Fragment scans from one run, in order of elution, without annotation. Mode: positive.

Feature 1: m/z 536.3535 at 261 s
strong (>30%): 449.282
medium (5-30%): 450.285 433.290 236.133 534.383 105.045 459.267 533.370 451.282 228.185 534.334 517.297
weak (<5%): 519.391 503.953 460.271 249.101 102.029 477.273 471.217

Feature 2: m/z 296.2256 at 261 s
strong (>30%): 226.143 145.080 296.224
medium (5-30%): 144.023 227.146 145.023 197.116 105.044 133.080 163.057 84.932 284.171
weak (<5%): 155.064 79.025 170.068 164.093 294.275 147.095

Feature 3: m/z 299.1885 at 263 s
strong (>30%): 227.147 145.079 297.230 226.143 299.189
medium (5-30%): 169.064 296.228 105.045 147.095 228.152 284.162 144.062 131.062 183.099 121.076 168.067 198.123 181.074 185.050
weak (<5%): 291.119 123.090 152.036

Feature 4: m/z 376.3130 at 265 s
strong (>30%): 376.313 306.232 288.220
medium (5-30%): 374.297 307.235 289.224 260.224 286.205
weak (<5%): 304.216

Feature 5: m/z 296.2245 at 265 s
strong (>30%): 296.226 226.144
medium (5-30%): 227.146 168.061

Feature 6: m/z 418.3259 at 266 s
strong (>30%): 218.174
medium (5-30%): 376.252 105.045 219.177

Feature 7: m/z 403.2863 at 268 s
strong (>30%): 403.285
medium (5-30%): 291.155 319.271 318.268
weak (<5%): 179.060 105.010 292.158 401.311 105.044 228.179 166.052 154.103 320.277 122.040 107.061 193.078 123.043 236.132 180.063 93.044 178.142 222.115

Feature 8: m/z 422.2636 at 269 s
strong (>30%): 358.263 422.263
medium (5-30%): 220.114 359.266 248.148 407.242 246.133 420.342 105.045
weak (<5%): 221.121 136.050

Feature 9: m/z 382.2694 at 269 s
strong (>30%): 318.268
medium (5-30%): 105.012 319.271 228.180 122.040 86.032 107.060 105.044
weak (<5%): 184.189 212.220

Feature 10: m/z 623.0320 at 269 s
strong (>30%): 623.031 540.005
medium (5-30%): 477.985 558.014 475.990 455.983 393.961 413.970 415.966 541.009 351.952 331.942 289.934
weak (<5%): 457.980 329.950

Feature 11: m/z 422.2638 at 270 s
strong (>30%): 358.263 105.045 422.263
medium (5-30%): 359.264 220.114 248.148 407.238 420.348 331.235 420.382 136.050 320.249
weak (<5%): 178.102 144.061 352.211

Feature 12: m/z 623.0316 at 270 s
strong (>30%): 623.031 540.004
medium (5-30%): 477.984 558.014 475.990 393.964 455.982 415.966 541.004 413.970 331.944 457.979 291.927
weak (<5%): 351.950

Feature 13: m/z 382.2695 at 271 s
strong (>30%): 318.269
medium (5-30%): 319.271 105.012 219.170 93.043 79.025 261.211 105.044 379.316 382.267 228.180 282.033 161.113 380.272 167.124 293.207 194.141 260.152 380.317 148.091
weak (<5%): 252.221

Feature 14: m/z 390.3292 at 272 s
strong (>30%): 390.329 320.249
medium (5-30%): 321.249 302.235 388.314
weak (<5%): 318.234 303.244 351.176 137.085 333.170

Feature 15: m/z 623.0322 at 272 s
strong (>30%): 623.031 540.004
medium (5-30%): 477.986 558.015 393.963 475.988 413.971 455.982 415.967 541.003 331.946 395.959 351.950
weak (<5%): 291.929 353.946 437.190 289.933 457.977

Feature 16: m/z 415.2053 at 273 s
strong (>30%): 119.061
medium (5-30%): 135.058 107.060 120.065
weak (<5%): 413.309 91.028

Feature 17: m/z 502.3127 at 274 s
strong (>30%): 119.062 88.085
medium (5-30%): 135.058 120.065 350.262 499.387 500.389 136.054 152.016 107.060 432.302 105.044 129.032 200.187 281.122 148.020 228.182 500.309 71.056
weak (<5%): 262.165 133.041 415.199

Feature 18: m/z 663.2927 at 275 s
strong (>30%): 337.264
medium (5-30%): 369.186 338.268 154.990 229.032 622.027 353.191 351.176 234.961 387.195 371.200 370.191
weak (<5%): 339.271 247.070

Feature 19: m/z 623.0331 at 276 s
strong (>30%): 623.031 540.004 558.017 477.984
medium (5-30%): 393.963 475.990 455.986 415.965 413.971 331.944 351.955 541.009 457.977 353.949 335.209
weak (<5%): 478.977 295.214 287.935

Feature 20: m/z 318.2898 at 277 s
strong (>30%): 282.267 300.278 270.266 264.255
medium (5-30%): 252.254 254.270 318.290 283.270 95.059 301.281 265.243
weak (<5%): 109.076 81.042 271.269 256.250 93.044

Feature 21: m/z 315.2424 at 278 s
strong (>30%): 282.267 270.266 300.278 264.255
medium (5-30%): 252.255 254.270 95.059 81.042 109.076 93.043 83.058
weak (<5%): 97.075 265.239 283.271 256.250 107.061 240.254

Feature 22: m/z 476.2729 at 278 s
strong (>30%): 335.249 306.269
medium (5-30%): 336.251 304.253 110.046 307.270 121.078 93.044 95.059 305.251 147.097 105.044 135.093 372.291 337.250 261.208
weak (<5%): 98.960 133.080 161.113

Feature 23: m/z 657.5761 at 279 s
strong (>30%): 340.273
medium (5-30%): 230.080 341.274 376.272 186.087 318.287 578.414
weak (<5%): 614.436 185.080

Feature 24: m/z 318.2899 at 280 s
strong (>30%): 282.266 300.278 264.254 270.266
medium (5-30%): 252.255 254.271 318.290 95.059 283.269 60.014 256.248 81.041 109.077 121.077 135.093 265.245 93.043 238.239
weak (<5%): 74.030

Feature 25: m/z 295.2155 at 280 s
strong (>30%): 293.283 223.203
medium (5-30%): 153.118 224.206 277.202 95.060 121.078 81.042 93.042
weak (<5%): 151.091 165.108 161.111 91.026

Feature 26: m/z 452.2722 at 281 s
strong (>30%): 311.248
medium (5-30%): 312.250 280.252
weak (<5%): 281.254

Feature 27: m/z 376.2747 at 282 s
strong (>30%): 376.276
medium (5-30%): 358.265 320.246 118.026 105.045 292.216 218.139 293.217 306.232 359.259 86.034 237.225 340.280 264.146
weak (<5%): 150.109 230.143 360.241 190.145 288.213 276.184 162.073 374.297

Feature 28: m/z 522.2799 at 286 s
strong (>30%): 184.055 337.264
medium (5-30%): 338.268 173.002 88.013 154.989 350.257
weak (<5%): 106.025 185.059 263.223 95.059 86.069 109.076

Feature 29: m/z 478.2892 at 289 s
strong (>30%): 337.264
medium (5-30%): 338.267 306.268
weak (<5%): 154.989

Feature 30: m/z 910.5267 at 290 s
strong (>30%): 337.265 478.288
medium (5-30%): 460.277 338.267 479.292 306.267 461.281 263.224
weak (<5%): 216.047 417.234

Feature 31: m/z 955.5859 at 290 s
strong (>30%): 478.288 337.264
medium (5-30%): 460.279 479.291 338.268 520.338 522.254 461.280 480.293
weak (<5%): 306.270 417.234 521.341 184.055

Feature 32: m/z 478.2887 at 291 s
strong (>30%): 337.264
medium (5-30%): 338.268 306.269 95.059 81.042 154.990 109.076 98.958
weak (<5%): 173.001 263.223

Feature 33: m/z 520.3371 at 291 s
strong (>30%): 184.055
medium (5-30%): 104.082 520.337 185.058 124.976
weak (<5%): 502.325 86.069

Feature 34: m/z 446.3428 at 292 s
strong (>30%): 236.134 446.342
medium (5-30%): 237.139 428.330
weak (<5%): 444.363 429.334

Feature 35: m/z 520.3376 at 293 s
strong (>30%): 431.271 184.055
medium (5-30%): 432.274 518.341 104.082 415.275 520.338 124.976
weak (<5%): 433.277 459.268 337.262

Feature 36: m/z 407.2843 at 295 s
strong (>30%): 311.247 154.990 98.958
medium (5-30%): 121.078 312.249 237.204 135.093 95.059 130.025 173.003 97.075 83.058 405.309 81.043 107.062 219.195 137.112 109.077
weak (<5%): 97.039 163.126

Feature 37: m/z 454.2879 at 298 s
strong (>30%): 313.263
medium (5-30%): 314.266 282.267 154.988
weak (<5%): 335.179 283.270

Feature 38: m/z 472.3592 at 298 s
strong (>30%): 236.134 472.358
medium (5-30%): 454.349 237.137 455.351
weak (<5%): 144.080

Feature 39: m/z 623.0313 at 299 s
strong (>30%): 623.031 540.003
medium (5-30%): 477.986 558.014 393.963 475.990 413.972 455.983 541.009 415.965
weak (<5%): 351.950 331.942 289.934 559.011 457.978 291.926 287.939 269.927

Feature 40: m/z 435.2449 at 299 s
strong (>30%): 337.263
medium (5-30%): 338.267 98.958 154.989 263.223 95.059 109.076 81.042 245.211 173.001 133.078
weak (<5%): 161.112 147.095 123.093 93.043 107.061

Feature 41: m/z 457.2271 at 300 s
strong (>30%): 337.264
medium (5-30%): 236.134 120.942 338.268 457.227 95.059 194.984 359.248 109.076 81.042
weak (<5%): 119.061 135.095 147.096 339.269

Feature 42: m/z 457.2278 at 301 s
strong (>30%): 457.226 337.263 194.985
medium (5-30%): 338.267 377.257 439.214 120.942 176.973 95.058 359.246
weak (<5%): 136.909 105.045 440.218 378.264 263.224 123.093 339.270 222.117 147.095 210.950 109.077 119.061

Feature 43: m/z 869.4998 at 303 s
strong (>30%): 337.264 263.224 154.989
medium (5-30%): 338.267 245.212 417.234 173.002 264.227 98.958

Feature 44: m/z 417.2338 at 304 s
strong (>30%): 154.990 98.958
medium (5-30%): 95.059 263.224 105.044 81.042 109.076 133.079 163.128 147.095 161.113 245.213 123.094 137.111 119.062 79.026 264.229 175.129 122.073 189.145 93.043
weak (<5%): 107.062

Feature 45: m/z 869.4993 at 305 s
strong (>30%): 337.264 263.224 154.989
medium (5-30%): 338.267 245.212 417.234 173.002 264.227 98.958

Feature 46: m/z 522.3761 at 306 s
strong (>30%): 236.134
medium (5-30%): 522.375 237.137 433.287

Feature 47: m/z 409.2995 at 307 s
strong (>30%): 130.027
medium (5-30%): 147.055 129.043 84.017 131.030
weak (<5%): 83.033 95.059 101.045

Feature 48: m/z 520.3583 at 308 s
strong (>30%): 433.287 236.135
medium (5-30%): 434.290 520.357 417.290 184.055
weak (<5%): 418.294 237.138

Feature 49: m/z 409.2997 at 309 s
strong (>30%): 130.027
medium (5-30%): 129.042 84.017 147.056 131.029 81.042 95.059
weak (<5%): 83.032 101.045

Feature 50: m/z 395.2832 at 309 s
strong (>30%): 378.293
medium (5-30%): 379.297 133.038 298.226 282.195 280.215
weak (<5%): 116.010 87.028 95.058

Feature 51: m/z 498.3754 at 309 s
strong (>30%): 236.134 498.375
medium (5-30%): 495.390 480.364 237.137 496.393 238.112

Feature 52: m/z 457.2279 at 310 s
strong (>30%): 457.227 337.264 194.985
medium (5-30%): 338.269 120.942 176.973 377.258 439.223 95.059 455.360 388.313 359.245
weak (<5%): 263.225 160.053 389.316 105.047 119.061 236.138 172.932 195.991 228.182 378.256

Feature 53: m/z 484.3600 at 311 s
strong (>30%): 222.118 484.360 130.063 176.108
medium (5-30%): 236.135 84.053 223.121 102.029 438.354 439.359 131.067
weak (<5%): 177.115 237.138

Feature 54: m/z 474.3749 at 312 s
strong (>30%): 236.134 474.375
medium (5-30%): 237.137 456.363

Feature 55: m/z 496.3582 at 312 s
strong (>30%): 409.286
medium (5-30%): 236.134 410.289 496.355 393.289 493.432 480.362

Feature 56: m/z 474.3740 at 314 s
strong (>30%): 236.135 474.375
medium (5-30%): 237.137 228.181 217.102 456.362 471.388 472.392

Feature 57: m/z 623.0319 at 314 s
strong (>30%): 623.032 540.004
medium (5-30%): 477.985 558.015 475.988 455.983 393.965 541.005 331.942 413.970 415.964 351.949 353.949
weak (<5%): 289.933

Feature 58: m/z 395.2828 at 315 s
strong (>30%): 154.989 98.959
medium (5-30%): 95.059 292.252 133.037 109.078 263.222 133.078 123.094 81.042 76.011 149.111 137.111
weak (<5%): 161.111 97.076 320.246 107.059

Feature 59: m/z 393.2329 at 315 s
strong (>30%): 154.989 98.958
medium (5-30%): 95.059 308.214 81.043 133.035 292.249 109.076 76.013 85.073 124.976 79.026 262.203 309.217 374.295
weak (<5%): 375.291 252.143 108.060 107.059

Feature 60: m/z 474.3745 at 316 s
strong (>30%): 474.374 236.134
medium (5-30%): 456.363 237.138 457.367
weak (<5%): 144.080

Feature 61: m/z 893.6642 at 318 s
strong (>30%): 496.355 409.284
medium (5-30%): 497.359 457.227 393.295 498.355 458.239 410.289 387.290

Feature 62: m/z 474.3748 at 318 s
strong (>30%): 236.134 474.375
medium (5-30%): 456.364 237.138 144.080
weak (<5%): 457.368

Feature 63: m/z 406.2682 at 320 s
strong (>30%): 406.268 342.267
medium (5-30%): 343.272 391.244 192.118
weak (<5%): 258.168 136.051 108.017 315.242 392.248 164.086 286.202

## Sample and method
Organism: Xerocomellus atropurpureus
MS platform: impact HD
Study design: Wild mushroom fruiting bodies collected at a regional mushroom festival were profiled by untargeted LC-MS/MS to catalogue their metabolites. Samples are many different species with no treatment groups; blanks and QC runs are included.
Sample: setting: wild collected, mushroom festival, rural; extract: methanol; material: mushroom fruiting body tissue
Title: Mount Pisgah Mushrooms 2019 Samples
Keywords: Mushrooms, Mount Pisgah
MassIVE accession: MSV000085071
